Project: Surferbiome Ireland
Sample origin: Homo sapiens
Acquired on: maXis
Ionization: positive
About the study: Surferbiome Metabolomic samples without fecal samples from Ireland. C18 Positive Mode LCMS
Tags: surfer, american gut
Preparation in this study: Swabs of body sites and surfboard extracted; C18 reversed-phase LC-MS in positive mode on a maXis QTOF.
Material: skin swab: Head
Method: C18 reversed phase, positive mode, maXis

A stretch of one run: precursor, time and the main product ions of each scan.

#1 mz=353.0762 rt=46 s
M/Z | intensity
----- | -----
353.0789 | 100
351.1761 | 64
335.2425 | 36
310.0112 | 50
308.9621 | 39
295.1679 | 41
215.7907 | 34
199.0885 | 43
139.8698 | 42
133.9691 | 36

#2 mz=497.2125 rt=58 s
M/Z | intensity
----- | -----
365.1326 | 26
349.0705 | 8
340.1113 | 9
338.1076 | 49
337.1031 | 100
304.9915 | 9
269.1043 | 10
185.0793 | 27
153.0495 | 8
137.0566 | 13

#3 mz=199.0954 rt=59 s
M/Z | intensity
----- | -----
199.0956 | 100
183.1008 | 37
181.1294 | 27
181.0819 | 25
181.0526 | 32
175.0293 | 29
163.0760 | 28
158.9635 | 26
140.0496 | 28
105.0647 | 30

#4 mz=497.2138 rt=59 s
M/Z | intensity
----- | -----
365.1324 | 20
339.1125 | 7
338.1103 | 12
337.1054 | 100
297.0389 | 7
283.1502 | 7
267.0477 | 4
205.0961 | 4
185.0775 | 14
181.0740 | 5

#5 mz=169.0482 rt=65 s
M/Z | intensity
----- | -----
169.0468 | 100
152.0774 | 26
151.0736 | 31
141.0515 | 36
127.0391 | 27
126.0909 | 24
123.0799 | 30
109.0660 | 32
107.0443 | 28
87.0996 | 24

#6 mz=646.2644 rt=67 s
M/Z | intensity
----- | -----
337.1056 | 46
333.1494 | 22
332.1553 | 13
330.9436 | 14
315.1255 | 36
188.1120 | 13
176.1093 | 17
152.0823 | 15
150.0647 | 14
149.0621 | 100

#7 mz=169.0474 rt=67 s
M/Z | intensity
----- | -----
169.0500 | 100
153.0914 | 62
151.1130 | 66
151.0740 | 60
151.0387 | 65
143.0664 | 62
139.0318 | 61
137.0350 | 75
127.0435 | 75
84.0472 | 59

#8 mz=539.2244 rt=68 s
M/Z | intensity
----- | -----
365.1348 | 22
338.1064 | 18
337.1044 | 100
326.1945 | 9
225.1114 | 12
207.1052 | 9
190.9992 | 10
181.2292 | 10
115.0214 | 11
105.0321 | 10

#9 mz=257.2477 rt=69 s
M/Z | intensity
----- | -----
215.0293 | 61
194.9452 | 54
183.0966 | 50
178.0667 | 51
163.0747 | 51
137.0560 | 48
134.0888 | 48
125.0950 | 100
89.0585 | 93
80.9294 | 51

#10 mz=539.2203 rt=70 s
M/Z | intensity
----- | -----
366.1453 | 8
365.1322 | 13
338.1288 | 11
338.1052 | 13
337.1661 | 7
337.1053 | 100
299.1567 | 8
225.1082 | 25
201.0681 | 11
156.0845 | 8

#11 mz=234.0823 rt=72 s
M/Z | intensity
----- | -----
234.0794 | 100
231.0913 | 36
224.0773 | 55
217.1421 | 42
215.0907 | 36
201.0766 | 43
190.1377 | 45
171.0653 | 49
163.0736 | 52
157.0845 | 36

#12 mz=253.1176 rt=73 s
M/Z | intensity
----- | -----
253.1188 | 45
235.1091 | 100
222.0466 | 27
219.2063 | 34
193.0764 | 26
180.0924 | 30
139.0484 | 28
129.9685 | 25
118.0868 | 34
97.0628 | 28

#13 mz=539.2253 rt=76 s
M/Z | intensity
----- | -----
455.1524 | 11
365.1375 | 22
338.1056 | 41
337.1711 | 10
337.1049 | 100
282.1063 | 15
275.1352 | 10
267.1196 | 11
238.0325 | 12
225.1099 | 30

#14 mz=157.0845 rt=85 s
M/Z | intensity
----- | -----
157.0853 | 100
141.0885 | 38
138.0705 | 20
127.0750 | 17
123.9306 | 26
112.1109 | 20
111.0829 | 23
99.0806 | 22
97.0618 | 22
95.0852 | 44

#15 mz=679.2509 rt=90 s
M/Z | intensity
----- | -----
367.1399 | 4
366.1410 | 10
365.1363 | 100
361.3860 | 4
353.0898 | 3
338.1087 | 15
337.1033 | 52
306.9355 | 3
291.0162 | 4
167.0668 | 5

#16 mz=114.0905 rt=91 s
M/Z | intensity
----- | -----
114.0908 | 100
106.9661 | 6
99.0231 | 8
97.0633 | 6
77.9283 | 7

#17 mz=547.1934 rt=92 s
M/Z | intensity
----- | -----
338.1107 | 36
337.1854 | 5
337.1044 | 100
309.0951 | 5
259.0653 | 5
233.0777 | 11
231.1305 | 5
230.1132 | 5
169.1260 | 5
149.0573 | 7

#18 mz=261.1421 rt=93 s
M/Z | intensity
----- | -----
261.1428 | 100
227.1245 | 54
221.0819 | 55
207.1382 | 50
203.0318 | 47
198.1120 | 45
137.1002 | 47
133.1054 | 47
132.0995 | 51
123.0845 | 48

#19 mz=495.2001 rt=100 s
M/Z | intensity
----- | -----
338.1059 | 37
337.1048 | 100
297.0220 | 10
285.1559 | 8
283.1506 | 8
241.1369 | 7
228.7853 | 7
221.1145 | 8
185.0789 | 12
181.0732 | 11

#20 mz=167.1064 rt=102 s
M/Z | intensity
----- | -----
155.0580 | 55
139.0717 | 57
127.0727 | 53
126.0529 | 63
125.0983 | 62
125.0795 | 53
123.0799 | 100
123.0403 | 56
120.0794 | 94
109.0610 | 69

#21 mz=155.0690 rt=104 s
M/Z | intensity
----- | -----
155.0687 | 100
140.0440 | 42
137.0661 | 53
128.1438 | 42
127.0772 | 48
110.0744 | 53
101.0571 | 41
101.0192 | 47
95.0949 | 71
91.0524 | 44

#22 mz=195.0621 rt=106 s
M/Z | intensity
----- | -----
195.0613 | 100
179.0957 | 39
179.0705 | 38
159.1012 | 43
151.0795 | 41
134.0471 | 40
125.0993 | 49
116.0725 | 43
95.8541 | 40
77.0393 | 38

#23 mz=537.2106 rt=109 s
M/Z | intensity
----- | -----
393.0895 | 8
383.0934 | 8
366.1410 | 7
365.1350 | 12
357.0901 | 8
339.1043 | 11
338.1067 | 12
337.1049 | 100
334.1043 | 7
325.0824 | 7

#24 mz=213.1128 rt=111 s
M/Z | intensity
----- | -----
195.1478 | 38
195.1046 | 100
192.0694 | 46
179.1062 | 45
167.0744 | 41
149.0590 | 40
125.0959 | 40
121.0988 | 40
106.0372 | 38
95.0832 | 46

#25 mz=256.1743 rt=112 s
M/Z | intensity
----- | -----
240.1529 | 98
239.1485 | 99
238.0843 | 62
191.0706 | 60
179.0715 | 55
164.0843 | 55
133.0860 | 100
126.0685 | 69
123.0447 | 55
81.0695 | 62

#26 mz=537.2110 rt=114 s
M/Z | intensity
----- | -----
338.1074 | 26
337.1042 | 100
299.1157 | 5
225.1335 | 7
225.1061 | 6
223.0917 | 10
219.1062 | 6
186.0865 | 6
183.1048 | 6
149.0603 | 6

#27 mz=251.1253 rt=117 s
M/Z | intensity
----- | -----
251.1252 | 100
233.1407 | 29
223.0072 | 22
200.1838 | 23
199.0997 | 24
192.0859 | 24
175.0793 | 24
150.0397 | 22
109.0693 | 29
105.0345 | 22

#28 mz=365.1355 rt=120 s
M/Z | intensity
----- | -----
365.1380 | 100
317.0826 | 8
224.1099 | 8
211.0198 | 7
185.0780 | 15
179.0469 | 8
167.0685 | 13
153.0546 | 10
107.0875 | 7
95.0871 | 8

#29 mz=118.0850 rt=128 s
M/Z | intensity
----- | -----
118.0852 | 100
113.9664 | 13
99.0389 | 11
99.0231 | 16

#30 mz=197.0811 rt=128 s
M/Z | intensity
----- | -----
197.0792 | 100
181.0934 | 59
180.1070 | 29
170.0526 | 33
151.0371 | 47
137.1001 | 34
118.0880 | 36
111.0818 | 28
101.0211 | 32
97.0274 | 31

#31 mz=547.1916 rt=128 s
M/Z | intensity
----- | -----
501.2680 | 7
385.1274 | 9
365.1336 | 9
338.1091 | 14
337.1047 | 100
281.1317 | 7
243.1348 | 8
241.0780 | 7
233.0790 | 18
140.0509 | 8

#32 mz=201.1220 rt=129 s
M/Z | intensity
----- | -----
201.1202 | 37
183.1340 | 26
183.1003 | 54
167.0691 | 20
158.1523 | 19
158.1178 | 39
156.1414 | 18
140.1068 | 100
123.0787 | 18
95.0839 | 30

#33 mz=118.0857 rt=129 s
M/Z | intensity
----- | -----
118.0855 | 100
89.5882 | 8

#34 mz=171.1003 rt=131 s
M/Z | intensity
----- | -----
171.1012 | 100
154.0864 | 25
154.0544 | 43
153.0939 | 24
135.1148 | 28
125.0926 | 26
124.0853 | 31
109.1044 | 35
107.0873 | 40
101.0249 | 35

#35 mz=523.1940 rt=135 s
M/Z | intensity
----- | -----
347.1581 | 7
338.1078 | 23
337.1042 | 100
311.1308 | 11
281.1371 | 9
252.1276 | 4
251.1283 | 5
249.1035 | 4
211.0756 | 9
209.0780 | 12

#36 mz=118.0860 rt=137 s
M/Z | intensity
----- | -----
118.0860 | 100
87.0401 | 26

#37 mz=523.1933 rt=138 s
M/Z | intensity
----- | -----
339.1352 | 6
339.1060 | 8
338.1104 | 21
337.1056 | 100
311.1257 | 5
283.1600 | 8
281.1364 | 6
267.1156 | 6
211.0752 | 15
209.0774 | 6

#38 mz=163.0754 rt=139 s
M/Z | intensity
----- | -----
147.0793 | 41
138.0470 | 66
133.0184 | 76
131.0541 | 100
127.1714 | 30
127.1109 | 90
110.9731 | 83
107.0362 | 19
105.0347 | 86
79.0697 | 90

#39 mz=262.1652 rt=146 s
M/Z | intensity
----- | -----
251.0820 | 91
245.1381 | 100
243.1227 | 81
227.1310 | 45
215.1303 | 38
208.1394 | 54
151.0755 | 37
136.0735 | 37
116.0681 | 36
109.0632 | 39

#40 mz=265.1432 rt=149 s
M/Z | intensity
----- | -----
265.1414 | 100
249.1069 | 18
246.1197 | 26
222.1087 | 18
213.1286 | 22
211.1153 | 18
175.0767 | 23
173.0981 | 23
163.1080 | 23
111.0379 | 23

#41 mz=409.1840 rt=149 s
M/Z | intensity
----- | -----
409.1846 | 100
407.1921 | 59
407.1240 | 21
302.0966 | 26
278.1616 | 43
234.9418 | 20
209.0761 | 29
183.0617 | 20
141.0573 | 23
93.0703 | 21

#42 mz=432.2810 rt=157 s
M/Z | intensity
----- | -----
432.2790 | 37
430.2028 | 4
416.2590 | 13
415.2556 | 100
209.1156 | 4
188.1258 | 5
177.1126 | 23
139.1164 | 5
133.0858 | 21
89.0581 | 10

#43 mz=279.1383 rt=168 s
M/Z | intensity
----- | -----
279.1349 | 100
261.1658 | 24
237.0909 | 43
225.0927 | 46
211.0738 | 34
188.9830 | 21
187.0722 | 21
132.0505 | 30
99.0807 | 23
99.0424 | 21

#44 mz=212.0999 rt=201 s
M/Z | intensity
----- | -----
150.0633 | 14
149.0607 | 100
106.0363 | 4
105.0336 | 44

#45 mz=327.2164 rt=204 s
M/Z | intensity
----- | -----
327.2139 | 53
325.1914 | 100
325.1642 | 85
309.2079 | 69
165.0919 | 54
151.0778 | 51
149.0919 | 57
125.0951 | 89
107.0847 | 64
99.0432 | 59

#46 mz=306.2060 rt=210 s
M/Z | intensity
----- | -----
306.2094 | 100
291.1181 | 10
288.1952 | 21
269.2132 | 10
253.1864 | 12
159.1190 | 10
145.0706 | 11
107.0855 | 10
91.0543 | 11
83.0479 | 16

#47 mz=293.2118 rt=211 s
M/Z | intensity
----- | -----
277.1783 | 61
276.1983 | 100
275.0791 | 54
265.1154 | 62
256.1749 | 56
246.1820 | 88
233.1508 | 61
215.1286 | 57
173.0836 | 72
125.0952 | 75

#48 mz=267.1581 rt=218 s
M/Z | intensity
----- | -----
267.1564 | 100
248.0914 | 16
237.1499 | 15
191.1010 | 22
183.1019 | 29
156.9923 | 18
133.0642 | 15
123.0404 | 18
107.0484 | 16
97.0686 | 15

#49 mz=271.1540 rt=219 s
M/Z | intensity
----- | -----
271.1532 | 51
255.1207 | 47
215.1302 | 52
211.1683 | 100
189.1275 | 50
174.1345 | 51
149.0629 | 88
135.1167 | 46
133.1031 | 59
109.1040 | 63

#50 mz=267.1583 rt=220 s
M/Z | intensity
----- | -----
267.1553 | 100
249.1501 | 27
236.1682 | 14
207.1346 | 13
203.9193 | 13
183.0992 | 17
139.0775 | 18
133.0977 | 22
129.0545 | 13
121.0638 | 16

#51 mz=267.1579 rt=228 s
M/Z | intensity
----- | -----
267.1539 | 100
251.1644 | 26
251.0873 | 23
249.1458 | 24
209.1200 | 17
208.0188 | 17
203.1415 | 21
143.0902 | 17
143.0498 | 17
123.0793 | 17

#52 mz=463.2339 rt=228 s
M/Z | intensity
----- | -----
463.2373 | 80
461.2402 | 62
445.2382 | 60
431.2276 | 88
349.1856 | 59
307.1659 | 81
245.1362 | 64
177.1115 | 100
133.0840 | 86
107.0502 | 100

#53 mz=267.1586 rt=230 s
M/Z | intensity
----- | -----
267.1564 | 100
251.1590 | 20
249.1855 | 19
249.0792 | 26
215.1753 | 19
183.1007 | 25
173.1019 | 32
143.1069 | 20
121.0661 | 29
109.1005 | 28

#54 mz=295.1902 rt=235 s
M/Z | intensity
----- | -----
295.1877 | 100
276.1649 | 50
275.2020 | 40
237.1091 | 48
211.1240 | 45
210.1217 | 55
209.1176 | 51
191.1076 | 62
135.0785 | 40
105.0709 | 56

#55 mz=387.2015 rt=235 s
M/Z | intensity
----- | -----
353.2253 | 70
351.2132 | 47
339.1267 | 41
335.2336 | 61
317.2316 | 38
308.0931 | 40
227.1251 | 100
209.1170 | 46
207.1375 | 38
123.0784 | 62

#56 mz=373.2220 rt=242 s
M/Z | intensity
----- | -----
373.2254 | 46
371.2430 | 49
339.1789 | 57
237.1317 | 37
209.1214 | 38
207.0626 | 46
167.1055 | 56
163.1082 | 62
149.0577 | 100
123.0788 | 41

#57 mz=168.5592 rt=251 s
M/Z | intensity
----- | -----
166.0534 | 52
153.0891 | 35
150.1372 | 46
140.0463 | 32
125.1018 | 45
125.0617 | 34
111.0861 | 35
109.1025 | 39
105.0331 | 100
93.0714 | 37

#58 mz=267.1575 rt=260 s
M/Z | intensity
----- | -----
267.1566 | 100
249.1837 | 22
236.0464 | 17
220.1757 | 19
185.8886 | 19
149.0991 | 26
137.0934 | 19
109.0653 | 18
95.0716 | 18
81.0690 | 19

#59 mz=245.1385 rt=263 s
M/Z | intensity
----- | -----
245.1371 | 100
228.1486 | 24
211.1303 | 24
171.1018 | 19
169.9078 | 22
155.1116 | 33
153.0917 | 27
143.1094 | 19
125.0944 | 38
120.0816 | 20

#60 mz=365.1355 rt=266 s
M/Z | intensity
----- | -----
365.1349 | 100
363.2463 | 11
363.2130 | 9
363.1734 | 13
237.0215 | 10
195.1088 | 9
187.1152 | 9
127.0770 | 9
117.0663 | 9
82.0742 | 9

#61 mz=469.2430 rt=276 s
M/Z | intensity
----- | -----
469.2423 | 81
467.2589 | 23
467.2291 | 26
262.1120 | 14
261.1096 | 100
233.0815 | 20
227.1302 | 19
161.0986 | 15
151.1124 | 14
149.0214 | 16

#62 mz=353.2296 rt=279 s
M/Z | intensity
----- | -----
353.2276 | 100
351.2173 | 43
345.8551 | 31
333.1967 | 31
313.1380 | 31
251.0719 | 32
226.1712 | 30
210.0826 | 30
131.0859 | 29
122.1052 | 29

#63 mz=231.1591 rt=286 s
M/Z | intensity
----- | -----
231.1597 | 97
214.0977 | 51
213.0402 | 53
207.0767 | 53
187.1318 | 53
151.1107 | 59
150.0618 | 52
121.0989 | 100
101.0631 | 50
78.9159 | 55

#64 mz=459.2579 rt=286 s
M/Z | intensity
----- | -----
457.3119 | 51
457.2613 | 63
442.2550 | 68
441.2486 | 74
271.1530 | 54
253.1474 | 73
251.1189 | 70
245.1386 | 100
227.1258 | 57
132.1024 | 55

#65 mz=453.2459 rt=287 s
M/Z | intensity
----- | -----
453.2466 | 100
451.3341 | 18
451.2676 | 39
451.2328 | 19
437.2651 | 19
419.2768 | 16
415.2934 | 20
265.1476 | 18
233.0740 | 31
177.0946 | 21

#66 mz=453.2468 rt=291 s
M/Z | intensity
----- | -----
453.2459 | 100
451.3306 | 14
451.2681 | 31
435.3145 | 14
374.1705 | 12
259.1627 | 18
183.1385 | 13
165.0915 | 16
137.1310 | 18
127.1152 | 12

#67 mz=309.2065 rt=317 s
M/Z | intensity
----- | -----
292.1959 | 56
291.1965 | 100
276.1086 | 44
267.0511 | 45
209.1356 | 47
180.0261 | 64
171.0990 | 67
163.0827 | 55
145.1018 | 43
122.0677 | 47

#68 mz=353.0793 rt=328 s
M/Z | intensity
----- | -----
353.0819 | 100
243.0640 | 20
233.1660 | 24
207.1884 | 19
177.1292 | 19
175.1342 | 22
162.0563 | 18
149.0555 | 18
147.1290 | 19
125.0619 | 21

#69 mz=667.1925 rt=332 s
M/Z | intensity
----- | -----
650.4459 | 6
373.2258 | 10
355.0777 | 15
354.0796 | 24
353.2033 | 7
353.0798 | 100
351.2096 | 12
351.1188 | 13
338.1111 | 13
337.1026 | 26

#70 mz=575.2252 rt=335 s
M/Z | intensity
----- | -----
555.3460 | 7
401.2260 | 9
338.1071 | 18
337.1048 | 100
293.2123 | 7
262.1136 | 8
261.1103 | 48
245.1373 | 12
227.1274 | 20
171.1012 | 9

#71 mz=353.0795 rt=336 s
M/Z | intensity
----- | -----
353.0810 | 100
351.2602 | 85
351.2179 | 75
301.2186 | 62
285.0652 | 61
223.0934 | 66
183.1181 | 62
171.1354 | 62
137.1328 | 67
121.1032 | 62

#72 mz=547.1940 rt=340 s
M/Z | intensity
----- | -----
545.3167 | 12
509.3666 | 4
338.1069 | 15
337.1041 | 100
323.1827 | 5
314.2639 | 4
233.0770 | 20
214.1158 | 5
109.1024 | 5
107.0853 | 4

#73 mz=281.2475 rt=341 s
M/Z | intensity
----- | -----
281.2513 | 96
263.1992 | 100
246.2286 | 45
245.2275 | 61
179.1417 | 48
153.1295 | 41
143.1058 | 43
125.1301 | 46
95.0836 | 47
83.0855 | 51

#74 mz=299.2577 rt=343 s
M/Z | intensity
----- | -----
299.2558 | 100
281.2448 | 29
280.2343 | 39
279.2321 | 40
263.2391 | 55
241.1736 | 34
155.1433 | 38
155.1082 | 42
147.1151 | 65
97.0646 | 31

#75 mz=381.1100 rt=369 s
M/Z | intensity
----- | -----
381.1098 | 100
379.2432 | 15
379.1553 | 17
347.3041 | 12
301.1818 | 14
250.1654 | 14
197.0603 | 11
191.1807 | 11
137.1352 | 12
83.0552 | 15

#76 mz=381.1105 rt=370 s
M/Z | intensity
----- | -----
381.1107 | 100
364.3051 | 18
363.3145 | 32
345.2158 | 18
334.2537 | 18
332.3014 | 17
216.1153 | 17
213.0578 | 18
133.0842 | 33
109.1068 | 16

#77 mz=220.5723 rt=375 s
M/Z | intensity
----- | -----
218.0751 | 69
215.0231 | 62
209.0668 | 62
207.9929 | 46
204.1862 | 59
200.0601 | 56
163.0714 | 100
151.1497 | 66
147.9990 | 55
105.0316 | 46

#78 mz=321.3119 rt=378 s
M/Z | intensity
----- | -----
321.3097 | 100
304.2481 | 7
303.2949 | 9
281.3085 | 11
274.1454 | 7
263.2956 | 21
245.2820 | 9
151.1302 | 7
111.1400 | 7
95.1064 | 7

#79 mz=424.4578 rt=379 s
M/Z | intensity
----- | -----
424.4593 | 14
422.3810 | 6
409.4334 | 11
408.4294 | 30
407.4277 | 100
405.4126 | 12
389.3592 | 6
322.3807 | 11
239.2022 | 16
133.1136 | 11

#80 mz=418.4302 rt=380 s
M/Z | intensity
----- | -----
402.3973 | 24
401.3928 | 39
327.2889 | 22
299.2844 | 24
271.2011 | 100
215.1145 | 50
187.1071 | 88
169.0882 | 61
159.0986 | 47
141.0809 | 35

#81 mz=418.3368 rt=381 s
M/Z | intensity
----- | -----
401.3039 | 53
327.2173 | 35
299.2146 | 33
271.1406 | 98
243.1410 | 27
215.0667 | 70
187.0638 | 100
169.0499 | 38
159.0634 | 62
141.0488 | 32

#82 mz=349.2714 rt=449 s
M/Z | intensity
----- | -----
349.2711 | 100
347.2582 | 15
334.3080 | 21
310.7328 | 12
183.2096 | 12
177.1725 | 14
175.1425 | 12
151.0960 | 22
111.0819 | 13
109.1046 | 13

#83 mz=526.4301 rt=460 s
M/Z | intensity
----- | -----
526.4276 | 100
509.4074 | 55
435.3264 | 31
327.1953 | 28
251.0580 | 37
223.0583 | 26
191.1762 | 44
177.1139 | 26
133.0859 | 54
129.0704 | 23

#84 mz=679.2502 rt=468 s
M/Z | intensity
----- | -----
677.4827 | 8
677.4451 | 11
381.3069 | 9
367.1439 | 8
366.1390 | 29
365.1378 | 100
338.1111 | 10
337.1046 | 50
309.2777 | 9
219.1711 | 8

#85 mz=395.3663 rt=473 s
M/Z | intensity
----- | -----
395.3647 | 100
393.2948 | 39
378.3315 | 22
377.3258 | 36
195.1431 | 31
195.1236 | 30
160.1212 | 18
147.1195 | 27
145.0971 | 28
133.1025 | 23

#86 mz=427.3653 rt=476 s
M/Z | intensity
----- | -----
427.3637 | 100
425.3484 | 33
411.3297 | 42
367.3313 | 35
285.2602 | 33
229.1917 | 30
201.1613 | 48
153.1042 | 57
123.1151 | 46
110.0984 | 36

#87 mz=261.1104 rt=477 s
M/Z | intensity
----- | -----
261.1114 | 100
244.2337 | 11
244.1219 | 9
243.2282 | 12
227.1618 | 11
227.1288 | 12
225.1797 | 9
157.8529 | 11
150.0959 | 15
117.0859 | 10

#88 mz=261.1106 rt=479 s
M/Z | intensity
----- | -----
261.1100 | 100
209.1474 | 14
203.1794 | 14
203.1171 | 10
184.0935 | 11
167.1493 | 15
150.0985 | 13
127.1110 | 13
111.1198 | 9
101.0613 | 13

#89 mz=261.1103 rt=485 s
M/Z | intensity
----- | -----
261.1101 | 100
245.1633 | 12
245.1135 | 10
227.1586 | 10
209.1543 | 10
175.1299 | 10
161.9500 | 11
161.0960 | 11
143.0998 | 10
114.0875 | 12

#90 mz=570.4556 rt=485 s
M/Z | intensity
----- | -----
570.4554 | 100
568.4797 | 37
554.4379 | 29
553.4271 | 36
552.4420 | 21
551.4465 | 47
371.2227 | 20
319.0007 | 17
253.2108 | 18
133.0874 | 39

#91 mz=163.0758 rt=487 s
M/Z | intensity
----- | -----
163.0772 | 100
119.0320 | 17
105.0347 | 40

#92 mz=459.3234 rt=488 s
M/Z | intensity
----- | -----
459.3247 | 100
457.3493 | 4
456.7018 | 3
443.3538 | 4
429.2766 | 4
415.3544 | 4
395.3355 | 4
364.0473 | 3
283.2728 | 4
229.1525 | 3

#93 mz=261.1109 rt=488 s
M/Z | intensity
----- | -----
261.1095 | 100
234.0989 | 8
217.1335 | 6
199.0804 | 6
149.1089 | 6
145.0157 | 4
127.0728 | 5
117.0924 | 5
107.0465 | 9
81.1030 | 1

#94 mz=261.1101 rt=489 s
M/Z | intensity
----- | -----
261.1098 | 100
243.1567 | 7
227.1615 | 7
215.1751 | 8
207.1310 | 7
201.1188 | 12
167.1053 | 10
166.0970 | 10
151.1106 | 12
127.1152 | 10

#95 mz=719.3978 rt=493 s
M/Z | intensity
----- | -----
719.3945 | 100
717.4916 | 12
600.4561 | 5
482.8468 | 4
365.1328 | 4
337.0999 | 5
313.2082 | 4
258.0202 | 5
250.8293 | 4
133.0871 | 9

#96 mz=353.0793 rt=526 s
M/Z | intensity
----- | -----
351.2147 | 100
320.1312 | 16
299.9451 | 16
296.7006 | 19
266.1817 | 19
203.1795 | 16
158.9589 | 18
141.1237 | 18
132.8329 | 17
87.0451 | 20

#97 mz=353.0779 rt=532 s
M/Z | intensity
----- | -----
353.0765 | 41
351.2106 | 100
351.1611 | 38
334.3041 | 35
304.0863 | 25
293.1734 | 22
284.2969 | 24
281.0418 | 24
273.2323 | 24
182.0946 | 22

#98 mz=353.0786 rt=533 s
M/Z | intensity
----- | -----
353.0769 | 43
351.2106 | 100
351.1740 | 59
333.2061 | 35
295.1096 | 35
284.9138 | 35
163.1459 | 33
152.0968 | 36
151.0982 | 38
133.0869 | 59

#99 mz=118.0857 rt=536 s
M/Z | intensity
----- | -----
118.0854 | 100
105.3400 | 22

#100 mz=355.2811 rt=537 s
M/Z | intensity
----- | -----
355.2803 | 100
353.2986 | 16
353.2657 | 9
353.0857 | 16
187.0065 | 10
183.0937 | 12
160.0831 | 12
153.1282 | 14
127.1084 | 14
127.0748 | 11

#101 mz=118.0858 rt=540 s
M/Z | intensity
----- | -----
118.0843 | 100
76.9488 | 19

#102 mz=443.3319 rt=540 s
M/Z | intensity
----- | -----
443.3364 | 100
441.3291 | 16
390.1785 | 10
389.1627 | 11
277.0970 | 11
259.1229 | 9
179.0735 | 15
141.0903 | 9
109.1004 | 10
76.8860 | 10

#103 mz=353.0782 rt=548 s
M/Z | intensity
----- | -----
353.0798 | 41
351.2123 | 100
336.3026 | 20
329.7008 | 21
326.9633 | 33
302.9886 | 20
284.8135 | 20
283.1721 | 21
162.0485 | 27
117.0922 | 25

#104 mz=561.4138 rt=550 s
M/Z | intensity
----- | -----
561.4103 | 100
559.5294 | 15
559.4250 | 14
559.3909 | 33
337.0984 | 21
302.2046 | 14
282.2807 | 23
251.1242 | 18
227.1996 | 45
205.0826 | 17

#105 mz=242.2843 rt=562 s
M/Z | intensity
----- | -----
242.2865 | 100
222.8771 | 5
179.1058 | 7
176.0911 | 6
174.9376 | 5
167.1030 | 5
165.0945 | 6
147.0794 | 8
137.0725 | 7
118.9193 | 6

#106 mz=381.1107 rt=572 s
M/Z | intensity
----- | -----
379.1866 | 42
379.1502 | 49
363.3134 | 59
361.2460 | 48
350.0972 | 45
344.2637 | 47
338.1098 | 100
176.0646 | 47
162.0589 | 45
107.9657 | 72

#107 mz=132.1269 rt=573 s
M/Z | intensity
----- | -----
132.1273 | 100
98.0261 | 10
89.0477 | 3
86.1132 | 47

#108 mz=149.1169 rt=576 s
M/Z | intensity
----- | -----
149.1160 | 100
141.9628 | 25
134.0112 | 21
133.1311 | 21
127.0115 | 9
126.0096 | 19
117.0166 | 13
105.0750 | 48
80.9800 | 19

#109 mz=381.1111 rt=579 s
M/Z | intensity
----- | -----
379.2086 | 100
379.1578 | 64
378.9770 | 48
363.3085 | 51
333.2110 | 45
315.0363 | 47
282.3229 | 60
176.0696 | 48
175.0214 | 48
161.0177 | 48

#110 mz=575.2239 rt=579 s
M/Z | intensity
----- | -----
573.4386 | 21
573.4095 | 19
366.1370 | 33
365.1375 | 38
338.1047 | 47
337.1037 | 100
262.1132 | 25
261.1070 | 74
255.2355 | 33
234.0741 | 22

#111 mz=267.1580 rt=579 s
M/Z | intensity
----- | -----
267.1564 | 100
205.0107 | 21
191.1118 | 25
185.1221 | 16
183.0992 | 20
181.0820 | 19
169.0432 | 19
125.0950 | 16
99.0429 | 23
96.9237 | 20

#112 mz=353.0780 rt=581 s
M/Z | intensity
----- | -----
353.0776 | 31
351.2115 | 100
351.1207 | 37
333.2040 | 38
295.1374 | 24
285.0619 | 23
213.1128 | 26
197.1441 | 24
151.0957 | 24
97.0667 | 24

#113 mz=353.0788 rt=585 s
M/Z | intensity
----- | -----
353.0771 | 100
351.2157 | 75
351.1754 | 32
230.1312 | 33
218.9060 | 27
207.1366 | 28
164.0792 | 27
111.0776 | 32
103.0754 | 29
80.9437 | 31

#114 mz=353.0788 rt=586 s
M/Z | intensity
----- | -----
353.0745 | 89
351.2147 | 100
351.1763 | 66
351.1497 | 51
351.1172 | 47
289.9796 | 47
287.1970 | 48
216.9220 | 47
162.0498 | 47
151.0936 | 45

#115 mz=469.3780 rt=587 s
M/Z | intensity
----- | -----
469.3791 | 100
467.3661 | 36
444.7668 | 36
423.3326 | 36
337.1527 | 34
287.1791 | 39
261.1076 | 33
233.0807 | 34
227.1766 | 32
149.1355 | 36

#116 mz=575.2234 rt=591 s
M/Z | intensity
----- | -----
573.5129 | 26
573.3699 | 22
365.1372 | 47
338.1052 | 28
337.1042 | 100
298.2764 | 29
270.2433 | 23
263.1290 | 18
261.1129 | 29
255.2384 | 14

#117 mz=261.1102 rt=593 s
M/Z | intensity
----- | -----
261.1124 | 100
245.1509 | 7
231.1548 | 7
219.0886 | 7
215.1170 | 8
207.1330 | 9
130.8880 | 7
128.8244 | 8
125.0863 | 7
113.0643 | 9

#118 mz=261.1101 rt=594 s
M/Z | intensity
----- | -----
222.1391 | 65
205.1168 | 58
202.1355 | 74
189.0896 | 81
148.1229 | 99
146.0808 | 74
127.1157 | 81
125.0955 | 100
123.9420 | 78
90.9760 | 80

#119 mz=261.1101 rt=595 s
M/Z | intensity
----- | -----
261.1130 | 100
243.1137 | 11
220.0815 | 9
218.1454 | 13
209.1503 | 9
202.0957 | 9
191.1178 | 11
158.9743 | 9
129.0547 | 9
80.9546 | 10

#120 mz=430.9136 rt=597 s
M/Z | intensity
----- | -----
429.2684 | 17
371.1612 | 9
365.1281 | 16
362.9268 | 9
294.9382 | 23
228.1094 | 12
227.9675 | 9
226.9515 | 100
158.9962 | 11
158.9621 | 44

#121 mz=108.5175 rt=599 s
M/Z | intensity
----- | -----
101.0791 | 18
99.0133 | 33
98.0126 | 59
96.0075 | 58
90.9026 | 13
87.0028 | 100
86.0067 | 49
84.0691 | 7
77.8740 | 23
